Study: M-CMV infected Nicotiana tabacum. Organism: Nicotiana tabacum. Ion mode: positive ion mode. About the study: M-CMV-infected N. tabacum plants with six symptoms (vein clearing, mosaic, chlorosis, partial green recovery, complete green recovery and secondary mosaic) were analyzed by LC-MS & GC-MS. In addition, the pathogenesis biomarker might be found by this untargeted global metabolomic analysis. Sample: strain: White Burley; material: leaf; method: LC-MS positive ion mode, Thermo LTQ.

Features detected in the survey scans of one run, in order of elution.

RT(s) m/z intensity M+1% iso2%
335 435.5 9.1e3 - -
335 716.6 4.0e4 - -
335 719.8 3.5e4 64 -
335 626.8 3.2e4 - -
335 307.4 3.0e4 - -
335 880.3 1.8e4 - -
335 773.8 1.3e4 - -
335 926.8 1.3e4 - -
335 422.3 1.1e4 - -
335 845.8 4.8e4 - -
335 787.7 3.7e4 58 -
335 739.8 1.4e4 62 -
335 663.8 1.0e4 - -
335 809.7 9.7e3 - -
336 843.8 3.9e4 51 -
336 289.3 3.2e4 - -
336 802.8 2.6e4 - -
336 882.9 1.6e4 - -
336 738.9 1.5e4 - -
336 493.6 1.4e4 - -
336 766.0 1.3e4 - -
336 828.9 9.1e3 - -
336 329.4 4.4e4 - -
336 227.1 2.6e4 - -
336 515.6 1.8e4 50 -
336 495.0 1.6e4 - -
336 921.8 1.2e4 - -
336 997.8 9.4e3 - -
337 760.3 5.0e4 - -
337 337.4 4.3e4 27 -
337 522.5 3.3e4 - -
337 725.8 2.9e4 - -
337 315.4 2.4e4 - -
337 629.8 1.9e4 - -
337 904.8 1.8e4 - -
337 852.0 1.7e4 - -
337 327.4 1.6e4 - -
337 897.8 1.2e4 - -
337 794.0 1.2e4 - -
337 927.8 1.1e4 - -
337 857.9 1.0e4 - -
337 958.9 9.9e3 - -
337 545.8 9.1e3 - -
337 893.0 5.6e4 - -
337 759.2 5.0e4 - -
337 863.7 4.8e4 50 -
337 308.3 4.6e4 - -
337 820.9 2.9e4 65 -
337 291.3 2.7e4 - -
337 867.7 2.3e4 59 -
337 860.9 1.9e4 - -
337 313.4 1.8e4 - -
337 629.2 1.8e4 - -
337 906.3 1.7e4 - -
337 512.6 1.6e4 - -
337 929.6 1.5e4 - -
337 763.9 1.5e4 - -
337 469.6 1.2e4 - -
337 193.1 1.1e4 - -
337 662.9 1.1e4 - -
337 856.8 1.0e4 - -
337 733.8 1.0e4 - -
338 758.1 5.0e4 - -
338 429.5 2.5e4 - -
338 380.4 2.4e4 - -
338 424.5 2.3e4 43 -
338 586.5 1.9e4 - -
338 830.9 1.7e4 - -
338 351.4 1.6e4 - -
338 104.1 1.4e4 - -
338 655.5 1.3e4 - -
338 587.5 1.2e4 49 -
338 286.4 1.2e4 - -
338 958.0 1.0e4 - -
338 225.2 1.0e4 - -
338 476.4 3.5e4 28 -
338 991.9 3.5e4 68 -
338 454.4 3.3e4 - -
338 798.6 3.2e4 - -
338 346.3 3.1e4 - -
338 336.4 3.0e4 - -
338 355.4 2.6e4 - -
338 455.5 2.2e4 - -
338 385.5 2.1e4 - -
338 341.5 2.0e4 - -
338 297.5 1.9e4 - -
338 986.4 1.6e4 - -
338 335.4 1.6e4 - -
338 858.6 1.4e4 - -
338 354.6 1.1e4 - -
338 356.5 1.0e4 - -
338 166.1 1.0e4 - -
338 240.1 9.6e3 - -
338 641.7 9.5e3 - -
338 658.6 9.3e3 - -
338 953.5 9.1e3 - -
338 363.3 9.1e3 - -
338 330.3 2.5e4 - -
338 731.9 2.5e4 - -
338 346.1 2.1e4 - -
338 122.3 1.4e4 - -
339 732.8 2.3e4 - -
339 775.9 1.8e4 - -
339 239.3 1.6e4 - -
339 770.5 1.5e4 - -
339 237.3 9.6e3 - -
339 270.4 4.1e4 - -
339 743.7 3.3e4 57 -
339 350.4 2.2e4 - -
339 726.5 2.2e4 - -
339 371.4 1.9e4 - -
339 738.3 1.5e4 71 -
339 394.3 1.4e4 - -
340 427.4 2.8e4 - -
340 357.6 1.4e4 - -
340 443.6 2.7e4 - -
340 334.2 2.1e4 - -
340 804.8 1.7e4 - -
340 339.4 1.6e4 - -
340 978.7 1.1e4 - -
340 852.8 1.0e4 - -
341 538.2 5.5e4 51 19
341 882.5 2.5e4 - -
341 933.9 2.0e4 - -
341 699.0 1.2e4 - -
341 795.8 1.2e4 - -
341 890.9 1.1e4 - -
341 526.6 9.5e3 - -
341 538.1 5.1e4 56 21
341 984.1 1.3e4 - -
341 966.3 1.2e4 66 -
341 854.3 1.2e4 - -
341 195.2 9.5e3 - -
341 417.5 3.4e4 - -
341 758.7 1.8e4 - -
341 583.3 1.7e4 - -
341 379.5 1.5e4 - -
341 902.0 1.1e4 - -
342 567.6 1.9e4 - -
342 687.7 1.4e4 - -
342 794.6 1.3e4 - -
342 990.9 1.2e4 - -
342 354.6 1.1e4 - -
342 993.6 9.1e3 - -
342 785.8 4.8e4 62 -
342 210.2 2.4e4 - -
342 839.8 2.1e4 - -
342 381.4 1.9e4 - -
342 322.5 1.7e4 - -
342 928.0 1.1e4 - -
342 376.3 1.1e4 - -
342 914.6 9.1e3 - -
343 599.6 5.1e4 - -
343 915.9 4.4e4 - -
343 951.9 3.7e4 - -
343 300.4 2.4e4 - -
343 655.0 2.2e4 - -
343 583.7 2.2e4 - -
343 862.9 2.0e4 - -
343 772.3 2.0e4 - -
343 757.8 1.9e4 - -
343 607.7 1.5e4 40 -
343 931.8 1.5e4 - -
343 961.3 1.5e4 - -
343 810.7 1.4e4 62 -
343 870.0 1.3e4 - -
343 768.8 1.3e4 - -
343 804.2 1.2e4 - -
343 805.8 1.1e4 77 -
343 617.7 1.1e4 - -
343 853.7 9.7e3 - -
343 825.7 3.1e4 - -
343 623.6 2.8e4 65 -
343 917.8 2.0e4 - -
343 865.6 2.0e4 - -
343 817.9 1.6e4 48 -
343 877.8 1.5e4 - -
343 816.7 1.4e4 - -
343 341.4 1.3e4 - -
343 727.6 1.3e4 - -
343 919.7 1.2e4 - -
343 930.6 1.2e4 - -
343 347.3 1.1e4 - -
343 943.4 1.1e4 - -
343 409.4 9.8e3 - -
343 233.2 9.7e3 - -
344 271.4 5.4e4 - -
344 311.4 4.5e4 - -
344 824.6 3.3e4 - -
344 305.3 3.1e4 - -
344 826.0 2.8e4 - -
344 829.0 2.4e4 - -
344 312.4 2.2e4 - -
344 803.8 1.8e4 - -
344 273.4 1.7e4 - -
344 946.6 1.5e4 - -
344 982.1 1.4e4 - -
344 816.2 1.4e4 - -
344 670.7 1.1e4 - -
344 360.4 1.0e4 - -
